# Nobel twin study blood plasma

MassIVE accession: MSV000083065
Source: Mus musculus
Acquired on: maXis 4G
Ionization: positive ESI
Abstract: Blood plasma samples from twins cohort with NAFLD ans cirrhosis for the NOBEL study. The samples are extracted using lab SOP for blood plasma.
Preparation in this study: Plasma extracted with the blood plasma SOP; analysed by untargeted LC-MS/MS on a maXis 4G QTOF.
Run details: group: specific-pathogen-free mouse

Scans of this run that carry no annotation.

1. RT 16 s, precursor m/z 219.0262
Product m/z	219.028	217.063	203.055	202.070	182.915	177.063	162.109	162.049	160.035	159.069	159.029	158.962	152.973	150.979	150.955	149.065	145.110	144.103	135.006	117.051	116.048	104.109	91.980	90.978	90.945	90.056	82.944	80.949
RelativeIntensity	999	82	150	68	108	207	142	207	224	97	71	65	142	519	85	102	125	522	142	54	85	165	91	554	105	79	710	170

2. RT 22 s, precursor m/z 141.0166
Product m/z	141.017	123.056	109.029	101.021	97.969	82.047	81.048	80.951
RelativeIntensity	999	229	36	44	19	37	36	50

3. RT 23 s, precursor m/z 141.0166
Product m/z	141.017	124.059	123.055	114.091	100.041	96.078	95.085	83.022	82.944
RelativeIntensity	999	29	224	25	36	56	40	43	33

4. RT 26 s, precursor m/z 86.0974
Product m/z	86.098	86.059	85.962	85.027	84.962
RelativeIntensity	999	72	45	120	122

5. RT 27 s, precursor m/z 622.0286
Product m/z	622.029	558.018	541.008	540.006	477.991	475.996	455.987	413.968	393.969	351.956	331.952	329.959	309.949	291.938	290.926	289.945	288.931	287.946	267.938	247.930	245.938	243.938	229.922	227.926	212.915	210.918	206.969	127.990
RelativeIntensity	999	57	14	101	26	37	30	22	27	16	25	23	16	31	14	48	21	31	22	30	26	27	28	40	28	17	18	18

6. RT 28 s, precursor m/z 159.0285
Product m/z	159.029	142.089	141.958	119.018	113.963	101.060	97.970
RelativeIntensity	999	38	29	28	72	35	28

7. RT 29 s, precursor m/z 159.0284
Product m/z	159.029	156.982	146.967	130.063	123.045	113.964	106.012	102.091	101.061	89.968	85.029
RelativeIntensity	999	22	36	14	44	24	42	43	30	40	27

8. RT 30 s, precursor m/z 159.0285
Product m/z	159.028	157.085	156.021	146.997	141.960	141.089	140.001	123.118	114.056	113.072	106.987	102.094	101.064	100.931	98.025
RelativeIntensity	999	47	52	53	36	44	36	39	57	124	36	45	45	48	62

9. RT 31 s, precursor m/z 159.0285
Product m/z	159.028	142.086	141.820	140.949	140.144	130.975	126.028	118.088	116.072	115.041	114.095	107.950	102.088	99.082	96.081	89.005	83.049
RelativeIntensity	999	64	29	35	54	59	75	64	56	51	57	52	113	45	62	51	54

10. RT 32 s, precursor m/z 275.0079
Product m/z	275.012	273.167	272.983	257.002	239.125	235.963	232.977	231.044	212.007	211.011	201.946	194.999	193.006	177.018	174.992	158.980	157.990	156.982	156.038	154.958	142.013	138.971	132.102	130.049	123.057	120.968	110.978	102.064
RelativeIntensity	376	140	78	80	84	58	62	67	75	157	71	93	707	82	848	75	82	999	69	62	58	173	157	122	80	71	241	66

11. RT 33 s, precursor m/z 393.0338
Product m/z	312.012	309.009	294.964	293.999	293.020	276.017	275.009	247.071	246.056	232.968	215.015	214.962	194.088	194.000	193.003	178.982	174.993	172.953	171.965	162.965	156.981	145.964	142.949	138.970	137.082	130.979	116.962	102.051
RelativeIntensity	114	101	132	170	947	103	999	139	106	263	217	124	121	106	630	103	927	289	101	137	800	106	346	232	111	124	132	106

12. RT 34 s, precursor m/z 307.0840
Product m/z	299.064	279.046	265.073	261.030	238.047	231.046	224.049	203.052	203.032	193.002	191.986	191.050	185.037	177.036	174.991	154.084	153.068	153.042	142.035	132.102	131.994	131.048	130.050	117.081	113.038	86.098	84.046	76.044
RelativeIntensity	168	97	95	232	138	140	163	204	88	88	101	86	133	183	221	125	120	122	159	567	80	258	999	90	84	277	690	198

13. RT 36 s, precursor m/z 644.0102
Product m/z	644.010	578.002	528.999	476.802	464.152	463.072	459.944	450.804	448.041	428.980	414.811	400.963	377.929	360.188	346.980	327.016	304.044	303.053	267.057	250.890	225.022	193.055	174.018	164.931	159.034	158.930	156.978	136.077
RelativeIntensity	999	132	92	112	92	92	99	82	109	86	89	122	125	73	112	96	105	112	96	96	99	102	76	178	96	115	102	231

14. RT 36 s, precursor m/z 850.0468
Product m/z	850.048	809.010	808.007	695.971	675.979	543.775	522.929	480.000	411.111	387.986	338.901	299.931	297.964	297.932	291.074	272.921	267.058	247.964	247.930	245.943	243.942	236.960	230.927	228.909	227.927	182.088	173.994	165.053
RelativeIntensity	76	191	999	43	120	41	36	36	40	40	34	71	47	32	45	32	48	33	54	41	61	66	77	92	47	74	36	74

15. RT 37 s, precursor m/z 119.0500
Product m/z	119.048	100.078	91.057
RelativeIntensity	999	119	270

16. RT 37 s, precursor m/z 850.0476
Product m/z	850.050	808.997	808.002	676.969	675.983	655.967	602.792	543.965	478.964	471.959	444.982	431.943	373.990	267.059	258.109	246.918	245.938	244.927	237.980	236.951	204.066	187.040	185.952	182.964	182.082	175.985	154.997	137.048
RelativeIntensity	154	181	999	50	105	37	27	33	29	74	29	41	28	116	28	45	93	33	27	35	41	37	28	28	108	51	29	34

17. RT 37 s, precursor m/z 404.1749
Product m/z	404.175	361.187	360.189	345.097	317.244	317.109	316.077	301.122	284.088	251.104	250.092	238.971	220.029	215.034	215.016	203.052	192.055	190.109	185.098	175.085	173.028	172.094	164.977	158.059	132.105	127.034	113.027	110.071
RelativeIntensity	999	170	439	68	68	77	72	90	260	107	88	70	67	70	68	137	77	81	248	181	77	68	70	107	226	102	102	119

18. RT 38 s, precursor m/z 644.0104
Product m/z	644.009	611.061	513.181	466.044	462.042	401.056	399.018	371.936	347.005	342.111	338.032	326.912	322.216	309.094	303.088	302.875	301.996	286.034	283.997	283.943	267.065	229.031	216.979	215.023	204.068	203.051	182.083	99.045
RelativeIntensity	999	83	101	80	101	104	92	77	83	95	95	89	92	77	95	95	92	101	110	101	157	74	127	89	104	83	83	133

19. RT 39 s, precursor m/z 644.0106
Product m/z	644.013	528.073	494.118	484.962	455.974	452.506	451.009	448.139	446.024	440.957	434.925	413.012	399.021	393.027	392.893	340.922	340.004	323.103	316.870	293.918	282.057	280.953	243.051	226.870	203.065	196.990	184.983	160.038
RelativeIntensity	999	125	79	82	95	93	93	87	76	84	82	84	93	84	71	87	95	76	71	71	98	84	90	76	73	73	84	87

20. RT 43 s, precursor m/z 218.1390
Product m/z	218.142	215.007	209.070	199.095	181.004	174.064	172.948	170.909	162.013	159.064	158.061	156.136	154.942	152.999	146.997	146.059	144.101	136.932	131.066	128.986	118.921	114.068	112.081	110.977	100.994	98.986	85.029	84.962
RelativeIntensity	913	108	66	91	114	74	77	80	108	111	71	103	228	86	94	86	86	97	66	231	117	114	174	100	160	68	999	194

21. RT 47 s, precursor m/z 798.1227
Product m/z	622.026	578.785	558.024	477.997	404.171	385.124	374.774	362.880	285.959	256.896	178.106	177.103	162.084	161.081	160.076	143.074	137.045
RelativeIntensity	94	21	21	34	28	25	21	22	20	22	101	453	51	77	999	35	59

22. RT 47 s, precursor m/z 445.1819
Product m/z	433.088	394.330	392.946	371.064	366.147	359.005	353.203	328.957	303.179	302.916	272.971	269.087	228.958	215.017	207.991	177.104	174.879	173.986	161.081	160.073	158.912	137.046	136.930	133.063	132.100	131.049	84.083	76.042
RelativeIntensity	76	100	92	76	76	84	84	87	116	76	84	105	92	90	105	261	92	92	137	414	84	999	76	103	137	113	124	103

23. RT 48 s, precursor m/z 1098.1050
Product m/z	922.003	178.107	177.103	161.080	160.076
RelativeIntensity	29	79	705	133	999

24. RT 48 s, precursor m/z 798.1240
Product m/z	717.848	622.024	559.933	539.995	503.819	434.735	414.995	396.847	307.041	289.941	272.845	256.888	251.067	178.103	177.103	165.052	162.087	161.075	160.076	159.030	148.080	144.076	142.066	133.086	132.085	131.055	130.066	93.091
RelativeIntensity	21	136	31	41	32	27	27	25	22	21	21	29	24	57	363	38	30	88	999	24	22	22	37	34	36	25	26	27

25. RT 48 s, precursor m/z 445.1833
Product m/z	443.179	420.375	418.092	404.050	386.285	362.938	354.036	348.965	342.832	339.033	326.054	274.905	269.089	266.864	259.866	253.094	186.999	178.105	177.106	164.919	161.082	160.075	138.044	137.046	109.103
RelativeIntensity	81	52	65	54	65	68	117	62	54	92	62	68	255	84	185	79	76	185	261	79	90	855	149	999	76

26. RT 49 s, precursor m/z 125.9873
Product m/z	120.988	102.968	88.935	84.961	81.032	80.992
RelativeIntensity	79	158	40	999	52	65

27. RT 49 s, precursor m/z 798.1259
Product m/z	729.955	684.956	681.926	630.829	622.034	582.929	564.964	532.690	483.151	477.990	427.083	402.955	393.971	391.986	378.863	290.862	268.062	246.021	204.976	178.107	177.103	161.081	160.076	159.061	148.061	147.040
RelativeIntensity	29	26	28	20	74	32	24	27	21	50	23	29	28	23	23	23	27	31	29	67	584	113	999	26	28	20

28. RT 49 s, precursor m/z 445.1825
Product m/z	407.079	402.135	381.963	365.862	351.023	346.892	335.011	329.012	327.012	278.012	269.091	248.889	241.859	239.001	228.978	215.036	197.966	195.007	178.106	177.098	170.996	161.077	160.078	143.071	137.047	120.019
RelativeIntensity	81	49	52	70	84	90	110	96	52	81	215	110	99	99	55	90	110	99	93	122	35	113	404	87	999	78

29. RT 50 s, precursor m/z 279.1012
Product m/z	279.105	270.062	269.058	268.937	250.978	250.064	235.013	233.974	217.073	214.939	207.028	201.918	197.012	167.081	165.007	150.059	149.023	145.949	145.046	142.052	140.036	133.040	130.049	104.052	102.055	98.983	84.047	77.038
RelativeIntensity	541	197	152	104	112	140	180	120	128	104	148	136	108	116	140	999	160	108	116	116	112	120	104	144	152	189	313	104

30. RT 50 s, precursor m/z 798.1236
Product m/z	702.758	622.106	622.023	540.020	509.806	482.981	356.018	337.758	327.891	322.934	291.070	178.108	177.103	177.080	161.081	160.077	148.077	137.047
RelativeIntensity	23	21	77	28	27	29	24	23	22	40	26	121	280	26	195	999	28	56

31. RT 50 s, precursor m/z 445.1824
Product m/z	392.935	368.941	357.040	354.986	348.923	345.072	345.029	340.218	276.868	272.029	270.097	257.060	252.888	250.977	231.963	229.033	211.030	196.931	191.001	187.007	177.107	170.912	161.074	160.078	158.057	137.046	119.042	113.035
RelativeIntensity	148	108	130	112	188	101	141	105	105	206	101	115	130	126	137	141	198	79	87	184	263	141	115	689	119	999	159	188

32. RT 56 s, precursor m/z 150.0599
Product m/z	143.978	138.936	133.032	132.004	131.969	120.980	115.037	110.979	110.002	107.950	104.056	103.042	102.966	102.055	84.961	84.936
RelativeIntensity	120	53	261	150	95	89	58	117	95	78	217	379	111	175	999	81

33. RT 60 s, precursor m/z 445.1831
Product m/z	429.887	405.001	318.882	314.878	313.936	310.043	300.964	270.090	269.085	256.944	233.869	194.925	177.104	173.006	164.930	162.084	161.080	160.077	153.043	145.089	138.049	137.046	133.084	132.080
RelativeIntensity	24	20	30	28	37	26	52	22	164	30	23	21	122	21	25	25	93	421	25	22	60	999	28	29

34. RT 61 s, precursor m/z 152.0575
Product m/z	152.059	137.027	136.044	136.015	135.030	133.048	128.984	128.053	110.978	110.036	107.082	99.006	97.008	92.903	88.950
RelativeIntensity	999	213	62	102	221	65	150	122	88	128	128	99	71	105	102

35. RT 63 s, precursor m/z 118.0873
Product m/z	118.088	114.958	112.012	110.975	108.954	98.987	90.904	85.947	81.071	76.928
RelativeIntensity	999	27	27	27	18	17	37	25	28	40

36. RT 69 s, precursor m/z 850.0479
Product m/z	810.977	809.014	808.002	701.131	675.978	675.839	669.011	655.952	623.958	580.853	398.773	397.040	396.870	385.011	347.933	319.935	311.818	307.052	306.078	291.070	276.979	269.096	243.944	232.926	154.064	137.047	130.048	84.048
RelativeIntensity	35	173	999	31	119	36	34	37	35	38	34	37	34	32	31	46	30	32	32	45	37	39	44	46	43	120	31	41

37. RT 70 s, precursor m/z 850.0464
Product m/z	850.050	809.001	808.002	807.855	695.985	693.889	661.860	635.984	582.992	563.961	559.154	550.030	543.964	471.957	451.967	448.785	359.950	342.989	342.830	337.942	299.913	291.069	248.917	246.928	234.965	227.926	175.008	166.085
RelativeIntensity	223	253	999	34	96	31	34	29	32	41	58	45	37	29	34	41	44	29	37	41	35	43	89	31	29	103	33	32

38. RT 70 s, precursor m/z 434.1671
Product m/z	405.239	399.086	393.978	389.152	388.035	385.904	378.942	357.010	347.039	342.990	324.854	320.048	291.122	291.069	276.905	269.082	268.896	259.027	203.950	179.029	174.027	167.091	166.088	160.080	149.998	137.046	120.079	120.021
RelativeIntensity	58	163	85	88	108	81	68	75	91	108	85	95	88	112	112	190	122	105	108	102	122	102	390	98	64	999	356	119

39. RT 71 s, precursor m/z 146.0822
Product m/z	146.083	141.991	130.055	128.949	127.075	126.957	123.966	102.058	100.109	100.075	97.028	84.959	84.082	77.046	76.041
RelativeIntensity	212	96	90	96	68	90	93	85	40	133	164	155	107	76	999

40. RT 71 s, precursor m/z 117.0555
Product m/z	117.057	105.046	98.986	95.855	88.931
RelativeIntensity	999	597	567	790	358

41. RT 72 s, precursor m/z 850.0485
Product m/z	850.043	813.099	810.008	808.996	808.001	675.984	662.927	655.966	651.092	595.359	504.818	488.013	471.953	419.924	411.936	359.946	359.061	328.804	326.153	319.928	248.921	246.024	245.936	238.949	229.922	227.927	212.919	156.986
RelativeIntensity	185	24	36	109	999	29	30	27	30	27	24	48	30	25	24	74	25	26	29	41	33	26	50	26	40	34	35	26

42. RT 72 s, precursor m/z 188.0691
Product m/z	188.071	182.917	181.950	174.080	171.082	169.024	163.943	163.090	162.093	160.077	159.964	155.973	148.070	147.065	146.063	145.088	145.057	143.001	132.947	128.948	128.065	126.058	125.986	117.941	98.985	97.968	88.969	84.960
RelativeIntensity	999	204	129	154	154	229	134	129	393	323	214	134	94	323	124	259	109	139	80	134	179	263	60	164	244	219	169	567

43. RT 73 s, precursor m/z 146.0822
Product m/z	146.083	136.947	130.049	129.016	127.959	127.044	99.046	90.055	85.026	84.960	84.046	80.996	77.008	76.040
RelativeIntensity	262	57	60	70	77	85	136	45	57	85	102	98	47	999

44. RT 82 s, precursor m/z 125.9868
Product m/z	108.989	102.971	100.991	98.128	97.992	97.029	93.021	85.010	84.961	79.019
RelativeIntensity	39	145	43	83	41	41	63	33	999	52

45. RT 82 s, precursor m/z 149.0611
Product m/z	149.059	138.990	130.960	121.963	121.027	112.992	104.058	102.972	84.961
RelativeIntensity	64	23	30	31	38	39	40	165	999

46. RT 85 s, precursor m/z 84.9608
Product m/z	84.991	84.961
RelativeIntensity	32	999

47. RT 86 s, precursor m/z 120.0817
Product m/z	120.082	118.091	118.066	110.981	106.015	103.053	96.993	78.039
RelativeIntensity	999	103	49	58	117	75	47	51

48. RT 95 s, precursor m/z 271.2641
Product m/z	271.261	267.895	262.982	254.931	252.056	251.989	249.010	245.022	243.994	238.215	238.199	217.950	217.042	214.218	213.018	212.993	208.923	199.970	197.989	183.018	163.969	158.909	136.928	133.005	126.032	115.037	105.082	81.071
RelativeIntensity	999	147	84	109	77	102	137	112	119	91	74	91	77	112	109	126	175	95	130	88	109	147	147	95	168	105	91	116

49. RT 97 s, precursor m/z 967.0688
Product m/z	924.016	923.016	922.001	866.062	808.730	789.988	775.728	736.955	726.784	674.356	610.952	506.697	501.070	481.689	460.981	451.954	445.008	392.069	329.974	324.057	250.912	247.934	227.965	226.995	175.992	175.023	153.987	115.036
RelativeIntensity	77	129	999	68	52	50	77	59	72	176	77	47	81	56	66	63	63	52	81	68	75	124	66	75	63	84	47	75

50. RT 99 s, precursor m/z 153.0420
Product m/z	153.043	147.019	136.025	135.042	128.981	128.023	127.075	126.995	119.022	110.979	109.964	108.916	106.962	99.059	99.002	97.007	96.083	95.017	80.992	80.982
RelativeIntensity	999	89	83	72	120	92	77	72	149	89	143	77	117	31	86	109	117	100	115	97

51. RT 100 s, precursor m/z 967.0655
Product m/z	923.006	922.006	921.799	840.368	839.364	809.769	789.940	766.853	764.641	720.930	703.377	692.829	677.849	675.982	672.213	596.893	559.922	545.955	474.941	474.109	400.753	307.066	287.120	272.846	253.943	229.918	164.960	143.059
RelativeIntensity	271	999	63	63	48	94	48	63	55	96	74	57	61	70	57	74	57	68	83	52	105	81	63	50	46	46	59	90
